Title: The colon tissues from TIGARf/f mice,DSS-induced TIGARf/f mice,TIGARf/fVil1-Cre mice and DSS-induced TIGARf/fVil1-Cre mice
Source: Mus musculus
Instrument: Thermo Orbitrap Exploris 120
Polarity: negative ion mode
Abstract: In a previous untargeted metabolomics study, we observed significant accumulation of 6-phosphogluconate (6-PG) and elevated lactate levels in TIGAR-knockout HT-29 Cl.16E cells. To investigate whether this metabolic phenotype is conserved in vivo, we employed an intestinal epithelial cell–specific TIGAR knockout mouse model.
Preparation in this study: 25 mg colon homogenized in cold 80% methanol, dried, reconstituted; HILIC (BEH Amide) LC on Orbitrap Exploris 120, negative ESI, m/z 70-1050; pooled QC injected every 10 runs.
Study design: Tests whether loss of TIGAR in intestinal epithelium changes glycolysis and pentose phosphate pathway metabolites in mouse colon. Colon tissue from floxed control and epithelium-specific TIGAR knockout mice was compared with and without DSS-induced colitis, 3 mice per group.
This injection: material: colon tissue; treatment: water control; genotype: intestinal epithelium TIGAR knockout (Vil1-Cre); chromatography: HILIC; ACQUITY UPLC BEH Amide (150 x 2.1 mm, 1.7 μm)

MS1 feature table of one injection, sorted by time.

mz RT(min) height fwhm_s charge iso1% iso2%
488.3414 1.38 6.7e5 1 1 22 -
222.0020 1.38 5.4e5 1 - - -
474.3253 1.38 4.4e5 1 1 29 -
381.3369 1.38 4.3e5 2 - - -
745.4999 1.38 4.3e5 2 1 46 -
245.0568 1.38 2.6e5 8 - - -
251.1287 1.38 2.4e5 4 - - -
283.2278 1.38 2.4e5 2 - - -
133.0507 1.38 2.1e5 1 - - -
85.5009 1.38 1.9e5 1 - - -
239.1653 1.38 1.9e5 2 - - -
315.1967 1.38 1.5e5 3 - - -
486.3197 1.38 1.5e5 3 - - -
881.4965 1.38 1.4e5 1 - - -
460.3098 1.38 8.5e5 1 1 24 -
462.3259 1.38 7.8e5 1 - - -
627.4991 1.38 7.0e5 1 1 50 -
225.0077 1.38 6.4e5 1 - - -
273.1344 1.38 6.0e5 1 - - -
253.1081 1.38 4.3e5 2 - - -
351.2152 1.38 3.4e5 2 - - -
361.1990 1.38 3.3e5 1 - - -
249.0323 1.38 3.2e5 1 - - -
193.0906 1.38 2.8e5 1 - - -
267.1965 1.38 2.5e5 2 - - -
199.1340 1.38 1.8e5 3 - - -
741.4702 1.38 1.7e5 1 - - -
567.3667 1.39 6.7e5 1 - - -
313.2384 1.39 6.3e5 2 1 22 -
203.0820 1.39 5.4e5 1 - - -
518.3226 1.39 5.0e5 1 - - -
597.3513 1.39 4.9e5 1 - - -
313.1812 1.39 4.2e5 1 - - -
406.2629 1.39 3.5e5 1 - - -
311.2229 1.39 3.1e5 2 - - -
233.1546 1.39 2.8e5 3 - - -
531.3219 1.39 2.6e5 1 - - -
255.1964 1.39 2.4e5 1 - - -
788.5235 1.39 2.2e5 1 - - -
257.2123 1.39 1.9e5 2 - - -
353.3055 1.39 1.8e5 2 - - -
285.1345 1.39 1.7e5 3 - - -
265.1809 1.39 1.4e5 1 - - -
283.1916 1.39 1.3e5 3 - - -
80.9652 1.39 1.0e6 2 - - -
149.0608 1.39 8.0e5 1 - - -
321.2435 1.39 6.3e5 1 - - -
347.2587 1.39 5.8e5 1 - - -
311.1506 1.39 5.3e5 1 - - -
750.5066 1.39 4.8e5 1 1 39 -
327.2907 1.39 3.9e5 1 - - -
790.5073 1.39 3.7e5 5 - - -
774.5051 1.39 3.6e5 1 - - -
776.5231 1.39 3.5e5 1 1 51 -
766.5088 1.39 3.2e5 4 - - -
321.2200 1.39 2.8e5 1 - - -
225.1496 1.39 2.6e5 3 - - -
804.5183 1.39 2.5e5 1 - - -
243.1965 1.39 2.5e5 2 - - -
373.2591 1.39 2.3e5 1 - - -
99.0087 1.39 2.3e5 2 - - -
332.1738 1.39 2.1e5 2 - - -
341.2693 1.39 2.0e5 1 - - -
391.1730 1.39 2.0e5 1 - - -
317.2125 1.39 1.6e5 2 - - -
741.5073 1.39 1.6e5 4 - - -
381.2616 1.39 1.5e5 2 - - -
321.2094 1.39 1.5e5 1 - - -
227.9972 1.39 1.4e5 1 - - -
79.9575 1.39 1.4e5 3 - - -
277.1444 1.40 7.3e5 2 1 18 -
190.0509 1.40 4.6e5 5 - - -
351.1332 1.40 4.2e5 3 1 16 30
804.3596 1.40 3.6e5 1 1 54 -
792.5197 1.40 2.7e5 1 - - -
263.1650 1.40 2.5e5 2 - - -
483.3114 1.40 2.4e5 1 - - -
325.2747 1.40 2.1e5 1 - - -
547.3274 1.40 1.9e5 1 - - -
327.2542 1.40 1.9e5 1 - - -
320.2314 1.40 1.6e5 1 - - -
323.2228 1.40 1.5e5 1 - - -
152.9960 1.40 1.4e5 1 - - -
807.5176 1.40 1.0e6 2 1 49 27
736.5194 1.40 8.5e5 1 1 43 -
609.3408 1.40 6.8e5 1 1 39 -
257.1395 1.40 5.5e5 3 - - -
356.1707 1.40 4.5e5 2 - - -
587.3597 1.40 4.3e5 1 - - -
427.1968 1.40 3.8e5 2 - - -
71.0139 1.40 3.8e5 5 - - -
883.5338 1.40 3.5e5 1 1 59 -
855.5055 1.40 2.9e5 1 - - -
159.0564 1.40 2.3e5 1 - - -
691.3439 1.40 2.2e5 1 - - -
460.1561 1.40 2.1e5 2 - - -
394.1268 1.40 2.1e5 1 - - -
455.3154 1.40 2.0e5 1 - - -
323.2595 1.40 1.8e5 1 - - -
410.1143 1.40 1.6e5 1 - - -
485.3271 1.40 1.6e5 1 - - -
762.5368 1.40 1.5e5 1 - - -
329.1527 1.40 1.4e5 1 - - -
783.5176 1.41 7.1e5 1 1 45 -
539.1853 1.41 5.3e5 2 1 23 -
391.1525 1.41 4.5e5 2 - - -
451.1646 1.41 3.6e5 2 - - -
977.2138 1.41 2.4e5 1 1 53 -
621.1881 1.41 2.1e5 2 - - -
358.1629 1.41 2.0e5 2 - - -
419.2566 1.41 1.9e5 1 - - -
473.1562 1.41 1.9e5 1 - - -
72.9931 1.41 1.8e5 3 - - -
759.5177 1.41 1.7e5 4 1 63 -
463.1308 1.41 1.4e5 2 - - -
129.0194 1.41 1.4e5 1 - - -
274.0833 1.41 5.1e5 1 - - -
116.0353 1.41 2.6e5 1 - - -
117.0193 1.41 2.4e5 1 - - -
533.1675 1.41 1.8e5 1 - - -
174.0231 1.41 1.5e5 2 - - -
427.3215 1.41 1.4e5 1 - - -
402.9997 1.41 1.3e5 5 - - -
305.0231 1.42 1.0e6 6 1 8 -
612.3177 1.42 7.8e5 2 1 34 -
223.0200 1.42 7.1e5 6 - - -
387.0256 1.42 6.1e5 5 1 11 -
256.0286 1.42 4.6e5 3 - - -
381.0087 1.42 3.5e5 3 - - -
119.9470 1.42 3.3e5 1 - - -
469.0289 1.42 2.6e5 3 - - -
463.0118 1.42 2.2e5 3 - - -
551.0326 1.42 1.4e5 1 - - -
95.0251 1.42 5.5e5 1 - - -
297.1344 1.42 3.7e5 1 - - -
259.1087 1.42 2.6e5 1 - - -
225.9945 1.42 2.3e5 7 - - -
307.9977 1.42 1.7e5 6 - - -
189.0670 1.42 1.7e5 3 - - -
390.0001 1.42 1.5e5 5 - - -
232.0251 1.43 5.0e5 6 1 14 -
276.9435 1.43 2.1e5 1 - - -
314.9279 1.43 1.9e5 1 - - -
254.9609 1.43 1.9e5 1 - - -
358.9456 1.43 1.7e5 3 - - -
180.0163 1.44 1.1e6 5 - - -
249.1495 1.44 5.8e5 40 - - -
119.9470 1.44 5.2e5 5 - - -
119.0170 1.44 4.4e5 6 - - -
172.9579 1.44 4.4e5 1 - - -
154.9474 1.44 2.9e5 2 - - -
232.9247 1.44 2.0e5 2 - - -
336.9098 1.44 1.9e5 1 - - -
488.2357 1.44 1.9e5 1 - - -
291.1384 1.44 1.5e5 1 - - -
372.1844 1.44 1.3e5 1 - - -
118.9809 1.44 2.2e5 2 - - -
326.0507 1.45 8.8e5 3 1 14 -
229.0619 1.45 3.7e5 3 - - -
405.0789 1.45 5.2e5 2 1 21 -
299.0316 1.45 2.7e5 3 - - -
399.0619 1.45 1.6e5 2 - - -
274.0471 1.45 1.5e5 3 - - -
481.0649 1.45 1.5e5 2 - - -
451.1205 1.45 1.4e5 3 - - -
598.4186 1.46 6.4e5 3 1 32 -
505.1351 1.46 2.2e5 2 - - -
487.0823 1.46 1.8e5 2 - - -
242.0700 1.46 1.5e5 3 - - -
427.0608 1.46 1.5e5 2 - - -
595.4440 1.47 2.5e5 3 1 33 -
225.1108 1.47 1.6e5 14 - - -
785.1719 1.47 2.5e5 11 - - -
375.2898 1.47 2.5e5 4 1 26 -
187.9693 1.47 1.9e5 3 - - -
115.0401 1.48 4.3e5 4 - - -
89.0244 1.48 2.4e5 11 - - -
87.0087 1.48 9.1e5 3 - - -
239.0310 1.48 5.0e5 3 1 10 -
97.0295 1.48 4.0e5 4 - - -
73.0295 1.49 4.4e5 22 - - -
99.0087 1.49 1.4e5 3 - - -
112.9856 1.50 5.7e5 5 - - -
137.0245 1.50 1.9e5 4 - - -
247.8922 1.51 9.2e5 6 - - -
571.8539 1.51 4.2e5 3 - - -
197.9064 1.51 3.1e5 5 - - -
518.8240 1.51 2.2e5 3 - - -
688.7791 1.51 1.8e5 3 - - -
199.9018 1.51 1.5e5 5 - - -
162.9399 1.51 1.4e5 7 - - -
401.8983 1.52 7.8e5 4 - - -
175.0513 1.52 5.0e5 3 - - -
486.8760 1.52 4.7e5 3 - - -
417.8722 1.52 4.2e5 4 - - -
587.8279 1.52 3.8e5 4 - - -
249.8921 1.52 2.9e5 5 - - -
224.8712 1.52 2.2e5 3 - - -
656.8313 1.52 2.0e5 3 - - -
773.7565 1.52 1.5e5 3 - - -
502.8500 1.52 4.6e5 3 - - -
316.9211 1.52 3.9e5 4 - - -
672.8054 1.52 3.0e5 3 - - -
222.8742 1.52 2.9e5 3 - - -
240.9021 1.52 2.2e5 3 - - -
603.8017 1.52 1.9e5 3 - - -
757.7828 1.52 1.8e5 3 - - -
332.8952 1.52 1.3e5 4 - - -
193.0367 1.53 8.0e5 5 - - -
161.9136 1.53 3.3e5 3 - - -
152.9114 1.53 2.9e5 3 - - -
151.0262 1.53 3.1e5 4 - - -
156.9635 1.53 2.0e5 3 - - -
134.8947 1.54 2.6e5 3 - - -
204.9812 1.54 5.0e5 6 - - -
745.5025 1.54 2.7e5 15 1 52 -
455.3165 1.54 1.7e5 6 - - -
129.0921 1.54 1.7e5 4 - - -
231.0411 1.55 4.5e5 18 1 17 -
348.2750 1.56 9.6e5 5 1 21 -
163.0612 1.56 1.4e5 10 - - -
205.0619 1.57 2.6e5 5 - - -
433.3453 1.58 2.5e5 5 - - -
85.0043 1.59 1.1e6 1 - - -
171.0121 1.59 4.4e5 3 - - -
289.0830 1.59 4.0e5 4 1 16 -
285.2072 1.59 2.1e5 5 - - -
417.3217 1.59 1.9e5 49 - - -
165.0054 1.59 1.4e5 2 - - -
112.9856 1.60 5.2e5 3 - - -
153.9816 1.61 5.5e5 3 - - -
283.1188 1.61 3.3e5 17 - - -
80.9652 1.61 2.7e5 3 - - -
255.1238 1.61 1.7e5 8 - - -
297.1345 1.62 6.7e5 4 1 11 -
198.9996 1.62 1.5e5 4 - - -
188.0352 1.62 2.6e5 21 - - -
228.0450 1.62 1.8e5 3 - - -
747.5180 1.63 7.7e5 15 1 47 13
271.2279 1.63 7.0e5 7 1 18 -
353.2304 1.63 1.3e5 8 - - -
269.1313 1.63 2.1e5 2 - - -
187.0513 1.64 3.1e5 5 - - -
211.0360 1.64 8.6e5 5 1 9 -
85.0043 1.65 8.9e5 2 - - -
172.0597 1.65 1.7e5 5 - - -
206.0108 1.65 2.6e5 7 - - -
469.0289 1.65 1.8e5 29 - - -
255.0524 1.65 1.4e5 5 - - -
185.0356 1.66 2.5e5 11 - - -
246.0408 1.66 2.5e5 6 - - -
431.1070 1.66 1.5e5 4 - - -
204.0779 1.66 3.1e5 11 - - -
454.3042 1.67 1.4e5 6 - - -
221.1547 1.67 1.1e6 3 1 15 -
378.1529 1.67 6.1e5 2 1 23 -
87.0087 1.67 6.0e5 9 - - -
457.1819 1.67 3.4e5 2 1 26 -
220.1467 1.67 2.2e5 2 - - -
351.1332 1.67 1.3e5 2 - - -
315.2541 1.68 1.4e5 6 - - -
453.3006 1.68 4.2e5 6 - - -
241.1810 1.68 2.4e5 10 - - -
85.0043 1.69 9.5e5 4 - - -
336.0838 1.69 8.4e5 7 - - -
373.1013 1.69 4.6e5 5 - - -
376.0758 1.69 3.2e5 5 - - -
333.2072 1.69 2.6e5 3 - - -
323.0761 1.69 1.8e5 3 - - -
351.2172 1.70 3.5e5 3 1 19 -
354.0938 1.70 1.8e5 5 - - -
116.9725 1.70 2.9e5 22 - - -
299.2592 1.70 1.9e5 3 - - -
119.0170 1.71 3.7e5 41 - - -
407.2564 1.71 2.4e5 7 1 33 -
229.0618 1.72 3.5e5 7 1 18 -
236.9920 1.73 1.6e5 36 - - -
115.0765 1.74 5.5e5 2 - - -
197.0795 1.74 2.0e5 2 - - -
85.0043 1.74 1.0e6 1 - - -
239.1653 1.74 2.9e5 9 - - -
201.9430 1.75 7.6e5 41 - - -
184.9276 1.75 2.4e5 2 - - -
157.9532 1.75 2.2e5 20 - - -
142.9297 1.75 1.4e5 10 - - -
185.1183 1.77 1.6e5 4 - - -
271.2279 1.79 4.8e5 2 1 16 -
351.2171 1.79 3.3e5 2 - - -
333.2072 1.79 2.2e5 2 1 20 -
263.0231 1.79 1.7e5 6 - - -
216.0513 1.79 2.3e5 3 - - -
411.3173 1.80 1.4e5 34 - - -
228.0779 1.81 2.0e5 10 - - -
305.0780 1.82 8.4e5 11 1 16 -
517.2865 1.82 1.5e5 5 - - -
101.0608 1.82 3.3e5 5 - - -
297.1345 1.83 2.5e5 4 - - -
675.1332 1.83 1.9e5 9 - - -
595.1361 1.83 1.4e5 8 - - -
594.1335 1.84 5.1e5 9 - - -
414.2128 1.85 2.2e5 6 - - -
351.2323 1.85 1.5e5 41 - - -
125.0356 1.85 9.4e5 1 - - -
253.1445 1.85 8.2e5 7 - - -
455.3164 1.85 3.2e5 9 1 31 -
335.1477 1.85 2.2e5 7 - - -
209.1547 1.86 8.9e5 8 1 15 -
160.0615 1.87 3.6e5 10 - - -
348.2749 1.87 2.9e5 3 1 27 -
121.9441 1.87 1.8e5 35 - - -
478.3648 1.87 1.6e5 29 - - -
561.3128 1.88 2.2e5 7 - - -
233.0931 1.89 5.7e5 5 1 14 -
259.0952 1.89 2.6e5 4 - - -
270.2074 1.89 2.4e5 2 - - -
177.0921 1.89 8.4e5 4 1 17 -
171.1027 1.89 6.2e5 3 1 10 -
457.3324 1.90 3.4e5 2 1 31 -
786.5072 1.90 2.0e5 23 - - -
86.0247 1.90 9.3e5 9 - - -
271.9404 1.91 3.1e5 46 - - -
353.9429 1.91 1.3e5 23 - - -
316.9789 1.93 2.2e5 37 - - -
99.0083 1.93 1.6e5 1 - - -
409.1095 1.93 1.5e5 7 - - -
119.9470 1.93 4.7e5 13 - - -
605.3391 1.93 2.3e5 7 - - -
167.9794 1.96 8.3e5 3 - - -
185.0037 1.96 1.6e5 5 - - -
122.9757 1.97 5.5e5 1 - - -
147.0299 1.97 1.0e6 5 1 7 -
119.9761 1.97 7.7e5 1 - - -
160.9114 1.97 2.9e5 83 1 20 -
262.9706 1.97 2.8e5 5 - - -
263.9684 1.97 3.5e5 4 - - -
85.0295 1.98 5.7e5 4 - - -
99.0087 1.98 4.4e5 4 - - -
183.0066 1.98 4.7e5 5 - - -
190.0356 1.98 1.9e5 4 - - -
122.9758 1.99 9.5e5 2 - - -
112.9856 1.99 6.1e5 9 - - -
112.9856 2.00 5.6e5 16 - - -
121.9719 2.01 7.0e5 1 - - -
245.0568 2.01 3.6e5 6 - - -
101.0244 2.02 8.8e5 4 - - -
213.1496 2.02 2.3e5 7 - - -
71.0139 2.03 6.1e5 4 - - -
83.0138 2.03 3.3e5 3 - - -
762.5074 2.03 1.5e5 20 - - -
649.3650 2.03 2.3e5 7 - - -
85.0043 2.04 1.1e6 2 - - -
398.9815 2.04 1.5e5 34 - - -
229.9299 2.05 2.0e5 45 - - -
435.3589 2.06 1.4e5 29 - - -
119.9703 2.07 5.4e5 3 - - -
121.9803 2.07 4.4e5 3 - - -
144.8664 2.07 2.3e5 59 - - -
374.9084 2.07 1.7e5 13 - - -
121.9803 2.09 5.2e5 1 - - -
389.2691 2.09 4.5e5 6 - - -
111.0087 2.09 4.4e5 1 - - -
215.1652 2.09 2.2e5 7 - - -
201.9791 2.10 3.7e5 11 - - -
89.9655 2.10 3.6e5 4 - - -
693.3909 2.10 1.9e5 8 - - -
99.0088 2.10 9.4e5 1 - - -
101.0244 2.10 7.8e5 1 1 6 -
163.8403 2.10 2.0e5 41 - - -
243.9157 2.10 1.5e5 2 - - -
561.3126 2.11 1.6e5 4 - - -
85.0043 2.11 1.1e6 4 - - -
117.0193 2.11 2.9e5 3 - - -
101.0244 2.12 1.0e6 2 1 4 -
111.0088 2.12 8.7e5 3 - - -
75.0088 2.12 7.2e5 4 - - -
85.0295 2.12 6.7e5 4 - - -
89.0244 2.12 6.7e5 3 - - -
185.0036 2.12 2.5e5 4 - - -
264.9657 2.12 1.8e5 3 - - -
175.0182 2.12 1.5e5 6 - - -
284.9527 2.12 1.5e5 4 - - -
183.0066 2.12 7.2e5 3 - - -
263.9684 2.12 6.9e5 3 - - -
119.9704 2.12 6.3e5 3 - - -
217.8782 2.12 5.5e5 37 - - -
71.0139 2.12 5.5e5 4 - - -
231.0640 2.12 3.6e5 4 - - -
119.0350 2.12 3.2e5 3 - - -
229.0203 2.12 1.7e5 3 - - -
246.9532 2.12 1.6e5 4 - - -
262.9706 2.13 4.4e5 3 - - -
83.0138 2.13 4.0e5 3 - - -
268.9644 2.13 2.7e5 3 - - -
161.0356 2.13 1.9e5 7 - - -
345.9711 2.13 1.4e5 3 - - -
72.9931 2.13 1.4e5 4 - - -
149.0608 2.13 1.1e6 5 1 12 -
221.0819 2.13 5.9e5 7 - - -
171.8853 2.13 5.8e5 43 - - -
270.9615 2.13 2.1e5 3 - - -
